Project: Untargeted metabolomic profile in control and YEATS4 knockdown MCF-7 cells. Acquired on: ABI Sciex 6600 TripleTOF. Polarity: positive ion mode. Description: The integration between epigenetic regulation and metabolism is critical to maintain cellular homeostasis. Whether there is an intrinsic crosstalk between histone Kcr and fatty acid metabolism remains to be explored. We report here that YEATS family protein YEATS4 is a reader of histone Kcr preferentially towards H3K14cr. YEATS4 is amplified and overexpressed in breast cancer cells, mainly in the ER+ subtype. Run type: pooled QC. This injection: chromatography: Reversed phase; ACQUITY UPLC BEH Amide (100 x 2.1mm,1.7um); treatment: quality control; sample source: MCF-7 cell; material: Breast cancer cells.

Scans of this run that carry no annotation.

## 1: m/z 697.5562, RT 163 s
697.5472(25),675.5677(20),638.4855(12),514.4779(4),184.0808(100)

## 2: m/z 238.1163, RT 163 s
120.0856(100),103.0579(6)

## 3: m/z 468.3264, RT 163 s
184.0789(100),136.0684(19),120.0856(36)

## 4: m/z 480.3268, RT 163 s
339.3055(100),184.0808(10),104.1092(10)

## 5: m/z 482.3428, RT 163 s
480.3712(11),341.3147(55),339.3003(48),184.0808(100),104.1106(5),86.0987(5),83.0896(6),71.0866(8)

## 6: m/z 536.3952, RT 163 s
518.3870(48),503.1356(11),464.3120(7),415.0481(32),395.3683(26),391.8579(7),341.3121(18),341.0343(27),326.9781(7),321.3230(7),299.0745(7),281.0628(51),223.0688(7),221.0938(11),184.0827(100),147.0690(38),136.0668(11),125.0014(11),104.1106(81),62.0616(7),44.0513(14)

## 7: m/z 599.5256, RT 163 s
599.5318(100),536.3824(34),518.3710(34),503.1482(17),395.3543(17),313.2848(34),311.2756(8),281.0746(17),269.2397(8),257.2422(8),221.2443(8),203.1872(8),191.1801(8),189.1317(8),184.0789(53),157.0656(8),149.0956(8),147.0605(8),119.0851(17),105.0707(8),104.1063(17),100.0035(17),95.0916(8),93.0687(17),86.0974(8),85.1001(8),72.9795(8),57.0669(8)

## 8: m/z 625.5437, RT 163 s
625.5404(100),599.5214(4),421.0536(4),375.1831(4),341.3225(4),339.3003(33),313.2848(7),265.2674(4),247.2543(4),203.1912(4),177.1738(2),163.1129(2),161.1409(2),157.1044(4),154.8997(2),147.9481(2),147.1355(2),137.1377(2),136.0635(2),135.1192(4),133.1125(2),121.1041(4),119.0866(9),117.0723(4),105.0736(7),95.0916(4),81.0754(7),57.0690(4)

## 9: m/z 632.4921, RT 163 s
632.4841(100),630.4604(2),625.5475(18),622.3249(2),614.4755(11),555.3901(2),497.1389(2),486.4398(2),480.3928(2),472.2098(2),400.7602(2),392.6846(2),381.8244(2),379.9675(2),339.2951(4),308.6875(2),269.2397(4),268.1202(2),246.8081(2),244.9526(2),243.9550(2),213.0889(2),198.8792(2),184.0827(32),151.1533(2),126.8956(2),104.1106(40),80.0800(2)

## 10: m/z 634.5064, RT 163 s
632.4875(21),616.4943(30),614.4686(5),540.2594(5),258.1244(5),184.0770(83),105.1139(5),104.1092(100),60.0837(5)

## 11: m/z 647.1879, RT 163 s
647.1832(8),634.5109(21),616.5082(4),512.1249(42),184.0770(100),136.0668(30),104.1092(4)

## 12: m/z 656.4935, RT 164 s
647.5336(41),647.1725(16),629.5116(16),614.6428(8),597.3933(8),591.3699(8),548.7299(8),543.1902(8),512.1281(75),429.2833(8),417.7380(8),408.1482(16),390.1322(8),368.4383(8),318.2294(16),303.8816(8),303.2327(8),258.0815(8),236.2464(8),229.0633(8),223.7935(8),185.0087(8),184.0789(100),181.9761(8),136.0651(25),104.1092(33),86.0974(8),45.0315(8)

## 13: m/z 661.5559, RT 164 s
661.5596(8),184.0789(100)

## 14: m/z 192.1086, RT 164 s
189.1357(50),175.0256(50),174.0657(50),165.0808(50),149.0511(50),134.1589(43),133.0770(43),131.0694(50),130.0690(50),120.0888(100),119.0361(50),105.0665(50),103.0637(100),102.8854(43),93.9290(43),93.0743(43),92.0265(50),91.0583(50),88.1134(43),82.1164(43),81.0767(43),77.9911(43),74.9642(43),53.9760(50),53.0640(43),50.0054(43),47.9373(43),46.0053(50)

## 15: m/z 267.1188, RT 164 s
177.0786(6),151.0671(100),136.0669(15),134.0368(5),117.0557(6),99.0474(10)

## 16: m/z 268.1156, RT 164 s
136.0751(100)

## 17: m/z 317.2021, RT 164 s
136.0653(100)

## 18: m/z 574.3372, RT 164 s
574.3319(100),516.3130(14),510.3777(84),510.0920(7),492.3692(22),434.7109(7),400.6791(7),369.3483(7),327.3191(7),321.1823(14),313.2826(14),283.2657(7),268.1136(14),262.0706(75),258.1291(7),228.0989(7),215.1311(7),207.0175(7),184.0791(65),182.0938(7),164.0279(7),152.8845(7),137.0638(7),136.0718(14),128.0064(7),104.1107(56),103.8685(7),86.0975(22)

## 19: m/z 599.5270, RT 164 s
599.5358(100),574.3555(29),481.0496(19),313.2802(63),269.2377(19),239.2544(10),203.1854(39),201.1272(10),201.0077(10),189.9522(10),185.0739(10),184.0848(19),171.0933(10),137.1378(10),136.0669(10),135.1210(10),133.0997(10),123.0811(10),119.0867(19),111.1223(10),109.0976(10),104.1121(19),85.1028(10),84.0945(10),81.0704(19),79.0559(10),71.0950(10),67.0586(19)

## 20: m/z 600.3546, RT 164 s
600.3551(100),598.4937(7),428.1024(4),404.7487(4),368.7247(4),368.2607(4),362.8357(4),362.1053(7),344.0858(4),339.3136(4),314.2884(11),313.2702(7),308.7792(4),269.2423(7),262.0569(36),239.2478(4),213.1322(4),207.2258(4),184.0829(4),182.0900(4),175.1093(4),164.1306(4),109.1020(7),104.1136(11),100.0247(7),95.0862(4),91.0516(4),81.0717(7)

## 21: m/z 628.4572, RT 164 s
628.4548(100),610.4487(17),600.5273(4),600.3620(11),569.3681(4),551.3740(4),362.0945(4),342.3206(6),341.3177(9),262.0524(4),258.1179(6),184.0791(45),104.1093(83),40.0517(4)

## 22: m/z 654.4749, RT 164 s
654.4728(100),636.4601(12),628.4584(25),610.4625(9),593.2415(6),577.3773(3),572.1717(3),569.3647(6),538.3083(3),456.5294(3),420.6590(3),410.4203(3),408.9526(3),368.3281(3),364.7308(3),342.3258(3),306.7821(3),265.2631(3),261.9842(3),258.1246(3),184.0791(31),136.0751(3),125.0016(6),116.8992(3),106.0903(3),104.1107(44),95.0890(3),87.9380(3)

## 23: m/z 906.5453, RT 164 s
903.7328(25),840.9575(25),809.9370(25),684.1945(25),654.4692(100),640.8178(25),636.4565(50),629.7450(21),629.5651(75),618.3073(25),605.4242(25),596.0208(25),526.8855(25),514.3000(25),505.0641(25),488.7150(25),462.7422(25),355.1775(25),308.1744(25),294.2482(25),269.1155(25),268.0998(25),266.1635(25),256.0965(25),204.9259(25),192.0752(25),184.0791(50),104.0892(25)

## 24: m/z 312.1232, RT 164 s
136.0669(100)

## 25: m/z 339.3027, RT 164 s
339.2981(31),331.8887(31),224.1092(16),214.8488(16),195.9904(16),194.1767(16),182.0825(16),160.0671(16),158.8852(16),157.0904(31),156.0424(16),136.0669(100),135.1227(31),134.8793(16),132.1706(16),121.1089(31),114.1245(16),109.1108(16),107.0944(16),97.1031(31),95.0849(31),93.0702(31),83.0846(31),81.0691(16),69.0737(31),60.9617(16),58.8914(31),57.0712(31)

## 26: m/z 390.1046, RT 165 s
136.0620(100),97.0297(10)

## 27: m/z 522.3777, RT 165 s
522.3757(66),504.3663(8),184.0791(100),104.1107(62)

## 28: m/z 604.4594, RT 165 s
604.4598(10),522.3757(100),504.3632(16),184.0791(69),104.1093(39)

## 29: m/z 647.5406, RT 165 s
647.5343(14),512.1223(5),184.0810(100),136.0636(6)

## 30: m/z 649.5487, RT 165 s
649.5421(100),647.5594(5),512.1223(4),339.2981(4),265.2585(4),201.1711(4),187.1579(4),185.0815(4),184.0829(32),163.1526(2),159.1191(2),157.1133(2),155.0608(2),149.1421(4),147.1220(2),143.0896(2),140.0447(2),136.0669(5),135.1210(4),133.1094(4),131.0887(4),105.0751(4),97.1031(4),95.0821(4),91.0556(5),83.0897(4),81.0717(4),67.0586(5)

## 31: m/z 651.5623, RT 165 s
651.5638(100),649.5565(16),267.2812(3),185.0834(3),184.0734(5),172.0376(1),171.1208(4),169.1137(3),163.1561(1),161.1358(1),157.8647(1),147.1255(1),145.8226(1),145.1056(3),137.0918(1),136.0669(1),135.1161(1),133.1078(1),131.0823(1),123.1216(1),119.0898(4),109.1064(3),107.0871(3),105.0722(4),97.1045(3),95.0849(3),81.0717(3),67.0529(3)

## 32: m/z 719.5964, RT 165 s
719.5927(23),651.5602(18),184.0791(100)

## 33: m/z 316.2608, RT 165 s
313.2427(9),305.8055(9),299.1233(9),271.1319(18),257.1140(9),256.1212(27),244.1067(9),208.0114(9),202.9169(9),199.9967(8),173.8988(18),157.0833(18),155.1483(27),144.1101(9),135.1193(9),130.0705(9),111.1075(9),95.0889(9),85.0314(100),80.9515(18),62.0063(8),61.0231(9),60.0848(18),59.0576(8),57.9644(9),57.0765(8),56.0271(9),44.0411(9)

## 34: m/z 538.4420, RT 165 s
538.4484(57),520.3956(7),505.1271(7),480.3746(14),417.0607(7),415.9135(7),397.3887(7),343.0281(7),339.3031(100),308.3002(7),283.0598(18),282.0724(7),281.0630(11),265.2607(7),184.0790(24),136.0636(7),104.1092(94)

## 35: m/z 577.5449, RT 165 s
577.5526(100),538.4451(56),432.7352(19),427.0444(19),418.7816(19),405.4189(19),397.3691(19),354.9073(19),349.2089(19),341.4032(19),276.9480(19),265.2516(19),246.9452(19),240.2662(19),228.1222(19),226.7488(19),215.7953(19),196.0867(19),185.0814(19),184.0771(75),177.1216(19),169.2160(19),127.0050(19),111.1208(19),104.1164(19),94.9246(19),71.0866(38),53.9739(19)

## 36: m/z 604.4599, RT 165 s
604.4665(100),600.0175(14),586.4456(21),577.5391(14),577.2723(7),546.3691(21),544.3802(7),543.1939(7),508.8642(7),438.1370(7),368.7407(7),343.1530(7),330.0911(7),264.0650(7),263.1819(7),258.1223(14),225.1033(7),222.9724(7),207.1084(14),185.0814(14),184.0867(27),172.9309(7),158.8160(7),155.0590(7),152.8827(7),111.9654(7),104.1135(27),86.1026(7)

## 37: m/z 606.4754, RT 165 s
606.4722(100),604.4596(2),588.4553(7),184.0771(36),104.1092(28),86.0961(2)

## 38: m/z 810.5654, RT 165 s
803.6974(36),690.4246(15),625.5479(100),559.6114(7),540.1030(7),526.9434(7),512.4847(7),500.2337(7),457.6920(7),448.8804(7),402.8564(7),401.8923(7),394.2209(7),365.3670(7),339.2565(7),323.2836(7),300.9393(7),262.0614(22),224.2270(7),185.0814(15),184.0829(76),183.8713(7),120.9048(7),118.0873(7),108.1455(7),87.9090(7),78.0731(7),59.0425(7)

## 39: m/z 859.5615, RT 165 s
841.5482(20),810.6208(80),719.0911(20),706.3199(20),705.3828(20),673.5278(20),671.0281(20),669.5945(20),650.8105(20),626.5571(20),625.5479(80),605.4067(20),599.5356(100),597.6479(20),574.9078(17),570.7336(17),495.8804(20),460.1940(20),440.3313(20),434.8427(20),433.8615(20),313.2601(20),268.1319(20),245.2388(40),230.8409(20),199.0994(20),184.0809(60),143.8252(40)

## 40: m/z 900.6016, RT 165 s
883.5879(5),859.7511(5),859.5698(5),744.3441(5),625.5374(5),623.5319(100),599.5253(5),313.2850(5),184.0771(5)

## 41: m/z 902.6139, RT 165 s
885.5984(8),625.5444(100),624.5220(8),623.5355(13),603.5616(8),577.2994(4),553.1406(4),486.5920(8),464.7394(4),455.9679(4),418.4740(4),413.9468(4),403.8754(4),388.9509(4),366.8729(8),365.3187(4),361.2872(8),355.9114(4),354.8120(4),349.9920(8),339.3057(13),320.7667(4),286.7437(4),277.1842(4),269.2330(4),241.9924(4),204.9319(4),175.9079(4)

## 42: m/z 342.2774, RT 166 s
342.2789(13),280.1449(13),274.2021(7),267.2903(7),262.1456(7),260.2105(7),259.2276(7),240.9747(7),236.7912(7),235.1031(7),223.0123(7),221.1546(7),181.1676(7),180.8745(7),170.8433(7),168.0608(7),165.0843(7),163.1579(7),152.9209(7),144.1101(13),122.0200(7),110.9520(7),90.1060(7),85.0314(100),83.0922(7),82.8708(7),60.0848(13),57.0744(13)

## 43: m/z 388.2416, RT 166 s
388.2472(29),371.2115(19),354.1954(29),343.2260(29),285.2227(29),268.1825(61),251.1591(39),228.2071(19),210.1900(100),193.1615(19),179.0571(19),163.1525(19),151.1586(10),147.0709(10),137.0391(10),136.0750(10),135.1242(10),133.0866(19),131.0854(10),129.0595(92),119.1511(10),111.0467(29),101.0632(19),97.0131(19),89.0644(19),71.0878(19),58.9972(19),41.9786(19)

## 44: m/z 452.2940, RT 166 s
388.2334(12),311.2758(83),298.3217(12),280.3143(12),268.1825(12),240.1115(25),184.0829(12),181.0276(18),166.0681(12),137.0637(6),136.0652(18),135.1210(6),125.0047(18),121.1058(6),120.0564(6),118.1240(6),104.1078(100),95.0862(6),86.1026(12),83.0858(12),81.0691(6),72.9891(6),71.0748(6),69.8808(6),69.0679(6),60.0827(6),44.0532(6),43.0673(6)

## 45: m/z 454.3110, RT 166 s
452.3350(18),313.2875(100),311.2734(11),282.2896(11),240.1094(7),184.0790(7),136.0701(7),111.1164(7),104.1121(7),95.0930(7),85.1053(11),83.0884(7),71.0866(7)

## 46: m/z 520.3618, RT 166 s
520.3604(40),510.3776(21),502.3513(7),258.1177(4),184.0809(100),136.0668(9),104.1092(56),86.0987(4)

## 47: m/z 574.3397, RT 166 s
574.3351(100),556.3216(6),520.3604(20),513.2772(6),502.3639(6),313.2875(8),262.0569(71),184.0809(17),136.0668(8),104.1078(37),86.0974(11)

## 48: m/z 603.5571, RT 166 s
603.5581(100),574.5035(20),574.3418(69),564.6294(10),545.3578(10),507.3246(10),482.8976(10),430.7582(10),420.2238(10),347.6690(10),342.2451(10),313.2850(10),302.0594(10),266.8424(10),265.2653(20),263.0565(10),262.0614(60),241.8262(10),197.2101(10),185.1465(10),184.0809(41),176.9813(10),136.0668(20),135.1193(10),121.1011(10),104.1064(10),83.0846(10),69.0725(10)

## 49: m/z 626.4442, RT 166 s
608.4188(20),603.5616(20),362.1024(29),344.0753(16),342.3257(8),340.3057(28),339.3031(37),204.1882(12),203.1793(12),184.0790(77),166.0681(8),136.0603(8),121.1058(8),118.0736(8),104.1092(100),97.0989(8),86.0935(12),81.0704(8),67.0563(8)

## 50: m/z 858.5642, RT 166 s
858.5648(95),824.6898(13),781.9456(13),776.7668(13),674.7466(13),673.5388(25),651.5564(25),644.4337(13),626.5360(100),608.4327(25),598.5244(13),552.0670(13),501.9167(13),501.1551(13),494.1888(13),382.2669(13),370.3698(13),362.0891(13),340.3005(25),339.3109(25),313.2775(13),270.2440(13),226.1250(13),221.1399(13),206.1327(13),184.0867(25),117.1332(13),104.1107(25)

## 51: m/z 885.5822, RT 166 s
859.0013(8),858.5771(12),625.5444(100),623.5249(8)
